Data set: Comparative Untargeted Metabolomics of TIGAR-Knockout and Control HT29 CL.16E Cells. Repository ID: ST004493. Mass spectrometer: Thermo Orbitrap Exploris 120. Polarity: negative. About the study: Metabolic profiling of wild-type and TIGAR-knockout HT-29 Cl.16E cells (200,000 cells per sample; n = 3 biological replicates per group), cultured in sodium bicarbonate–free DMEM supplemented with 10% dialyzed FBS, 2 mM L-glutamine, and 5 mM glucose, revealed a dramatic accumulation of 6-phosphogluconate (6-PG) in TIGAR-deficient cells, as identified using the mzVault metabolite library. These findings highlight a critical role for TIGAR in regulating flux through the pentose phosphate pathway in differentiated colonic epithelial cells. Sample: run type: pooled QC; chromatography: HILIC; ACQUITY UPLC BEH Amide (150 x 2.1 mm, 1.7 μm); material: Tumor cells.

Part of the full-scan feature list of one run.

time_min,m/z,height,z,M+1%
0.96,225.1859,9.4e5,-,-
0.96,279.9689,4.7e5,-,-
0.96,478.2574,4.6e5,-,-
0.96,443.2470,7.9e5,-,-
0.96,299.2017,4.7e5,-,-
0.96,96.9601,4.0e5,-,-
0.97,232.9681,2.3e6,1,11
0.97,468.2883,9.6e5,-,-
0.97,385.2524,8.5e5,-,-
0.98,284.2232,6.1e5,-,-
0.98,183.1389,4.5e5,-,-
0.98,213.1860,1.7e6,1,10
0.98,205.1598,1.7e6,-,-
0.98,80.9652,1.5e6,-,-
0.98,91.0221,8.7e5,-,-
0.99,228.0070,1.3e6,-,-
0.99,88.0121,1.1e6,-,-
0.99,343.1697,7.5e5,1,36
0.99,553.2494,5.6e5,1,42
0.99,381.1915,7.5e5,-,-
0.99,230.0039,4.2e5,-,-
0.99,139.9825,4.1e5,-,-
1.00,220.0286,8.9e5,-,-
1.00,166.0510,3.9e5,-,-
1.01,80.9743,2.1e6,-,-
1.01,555.2734,1.6e6,1,31
1.01,541.1899,9.2e5,-,-
1.01,437.2406,8.9e5,-,-
1.01,169.1233,8.2e5,-,-
1.01,474.2625,4.7e5,-,-
1.01,499.3623,4.7e5,-,-
1.01,336.3273,3.4e6,1,22
1.01,239.0597,3.4e6,1,5
1.01,255.1139,2.7e6,1,15
1.01,297.2436,2.2e6,1,18
1.01,519.2519,2.2e6,1,27
1.01,268.6005,1.5e6,2,55
1.01,515.3511,1.3e6,-,-
1.01,268.1303,1.0e6,-,-
1.01,230.0459,9.1e5,-,-
1.01,417.2502,8.5e5,-,-
1.01,277.1445,7.8e5,-,-
1.01,479.2778,7.7e5,-,-
1.01,301.1665,7.0e5,-,-
1.01,381.2310,6.6e5,-,-
1.01,417.3371,6.6e5,-,-
1.01,560.1902,6.3e5,-,-
1.01,321.0914,6.1e5,-,-
1.01,221.0058,5.9e5,-,-
1.01,398.1039,5.6e5,-,-
1.01,87.0451,5.5e5,-,-
1.01,319.0162,5.2e5,-,-
1.01,300.0396,5.1e5,-,-
1.01,227.0673,4.3e5,-,-
1.01,358.2414,4.2e5,-,-
1.01,169.0871,3.9e5,-,-
1.01,300.0270,3.9e5,-,-
1.02,185.1546,3.3e6,1,14
1.02,335.1865,3.0e6,-,-
1.02,310.1409,3.0e6,1,18
1.02,119.0170,2.9e6,-,-
1.02,116.9286,2.7e6,-,-
1.02,241.1194,2.6e6,1,15
1.02,323.1156,2.3e6,-,-
1.02,337.3114,1.8e6,1,29
1.02,256.1918,1.7e6,-,-
1.02,282.2804,1.6e6,-,-
1.02,479.3740,1.6e6,1,26
1.02,81.9721,1.6e6,-,-
1.02,143.0714,1.6e6,-,-
1.02,288.1276,1.5e6,-,-
1.02,503.2813,1.4e6,-,-
1.02,449.0870,1.1e6,-,-
1.02,447.0899,1.1e6,-,-
1.02,129.0194,9.8e5,-,-
1.02,126.9051,9.8e5,-,-
1.02,248.0348,9.7e5,-,-
1.02,352.3216,9.5e5,1,25
1.02,526.2809,9.1e5,-,-
1.02,186.0774,8.8e5,-,-
1.02,95.9760,8.3e5,-,-
1.02,208.0650,8.2e5,-,-
1.02,421.2261,8.1e5,-,-
1.02,255.0875,7.6e5,-,-
1.02,152.0353,7.4e5,-,-
1.02,187.0612,7.3e5,-,-
1.02,291.1602,7.2e5,-,-
1.02,337.2053,6.3e5,-,-
1.02,187.0977,6.3e5,-,-
1.02,269.5982,6.2e5,2,50
1.02,295.2279,6.2e5,-,-
1.02,226.0357,6.1e5,-,-
1.02,190.0720,5.9e5,-,-
1.02,119.0350,5.8e5,-,-
1.02,380.1656,5.7e5,-,-
1.02,127.0765,5.6e5,-,-
1.02,201.0768,5.6e5,-,-
1.02,101.0608,5.3e5,-,-
1.02,114.9363,5.3e5,-,-
1.02,397.2261,5.1e5,-,-
1.02,419.3526,5.1e5,-,-
1.02,277.0136,4.9e5,-,-
1.02,402.0892,4.9e5,-,-
1.02,271.2280,4.8e5,-,-
1.02,341.3055,4.8e5,-,-
1.02,224.0278,4.6e5,-,-
1.02,197.0931,4.6e5,-,-
1.02,182.0208,4.3e5,-,-
1.02,167.0200,4.1e5,-,-
1.02,126.0561,4.1e5,-,-
1.02,293.2122,4.1e5,-,-
1.02,312.1566,3.9e5,-,-
1.03,393.2772,1.8e6,-,-
1.03,186.1135,1.7e6,-,-
1.03,212.0119,1.5e6,-,-
1.03,350.3058,1.4e6,1,35
1.03,209.0948,1.1e6,-,-
1.03,558.2559,9.4e5,1,32
1.03,331.2676,8.8e5,-,-
1.03,171.0664,8.1e5,-,-
1.03,239.1037,7.5e5,-,-
1.03,447.0636,6.9e5,-,-
1.03,214.0090,6.7e5,-,-
1.03,288.0329,6.5e5,-,-
1.03,309.1734,6.4e5,-,-
1.03,324.1131,6.1e5,-,-
1.03,185.0455,5.9e5,-,-
1.03,342.1550,5.5e5,-,-
1.03,353.1997,5.5e5,-,-
1.03,224.0929,4.9e5,-,-
1.03,112.0153,4.8e5,-,-
1.03,457.1501,4.6e5,-,-
1.03,254.1034,4.6e5,-,-
1.03,425.2573,4.5e5,-,-
1.03,309.2800,4.4e5,-,-
1.03,74.0070,4.2e5,-,-
1.03,485.3484,4.2e5,-,-
1.03,495.2728,4.2e5,-,-
1.03,327.1801,4.2e5,-,-
1.03,251.0343,4.0e5,-,-
1.03,712.4920,3.9e5,-,-
1.03,254.2490,1.9e6,1,18
1.03,866.5382,1.8e6,1,49
1.03,483.2734,1.3e6,1,26
1.03,276.0295,8.8e5,-,-
1.03,277.0960,7.3e5,-,-
1.03,111.9375,6.9e5,-,-
1.03,324.2909,5.6e5,-,-
1.03,249.0186,5.0e5,-,-
1.03,471.3328,3.9e5,-,-
1.03,378.1398,3.9e5,-,-
1.04,383.0555,5.4e5,-,-
1.04,237.0914,4.5e5,-,-
1.04,119.0170,2.2e6,-,-
1.04,120.9755,1.3e6,-,-
1.04,481.2569,8.4e5,-,-
1.05,99.0088,9.8e5,-,-
1.05,89.9655,7.5e5,-,-
1.05,225.0077,6.6e5,-,-
1.05,120.9731,5.7e5,-,-
1.05,296.2596,2.8e6,-,-
1.05,93.0207,9.3e5,-,-
1.06,262.9414,6.5e5,-,-
1.06,297.0473,5.0e5,-,-
1.06,159.9686,4.6e5,-,-
1.06,457.3167,4.5e5,-,-
1.06,502.2938,4.3e5,1,38
1.06,111.0200,4.0e5,-,-
1.06,294.2438,1.8e6,1,16
1.06,299.2592,8.4e5,-,-
1.06,555.2731,7.8e5,1,43
1.06,559.5210,7.3e5,1,50
1.06,326.0317,7.1e5,-,-
1.06,226.1813,6.3e5,-,-
1.06,240.0560,5.6e5,-,-
1.06,324.2547,5.1e5,-,-
1.06,368.3165,4.2e5,-,-
1.06,565.3500,3.9e5,-,-
1.07,205.0482,2.4e6,1,12
1.07,292.2283,1.0e6,-,-
1.07,240.9595,9.5e5,-,-
1.07,136.9485,8.8e5,-,-
1.07,310.2388,8.6e5,1,26
1.07,389.1211,7.0e5,1,25
1.07,93.0346,4.5e5,-,-
1.08,149.0608,1.6e6,1,17
1.08,160.9114,1.4e6,-,-
1.08,557.5056,4.5e5,1,52
1.08,85.0295,1.4e6,-,-
1.08,149.0096,1.2e6,-,-
1.08,97.0293,4.4e5,-,-
1.09,279.1239,2.6e6,1,14
1.09,449.1734,2.2e6,1,27
1.09,87.0087,1.8e6,-,-
1.09,509.2886,1.7e6,1,26
1.09,827.4014,1.2e6,1,64
1.09,433.2027,1.0e6,1,38
1.09,456.2027,9.6e5,1,22
1.09,145.0507,8.0e5,-,-
1.09,288.0764,7.1e5,-,-
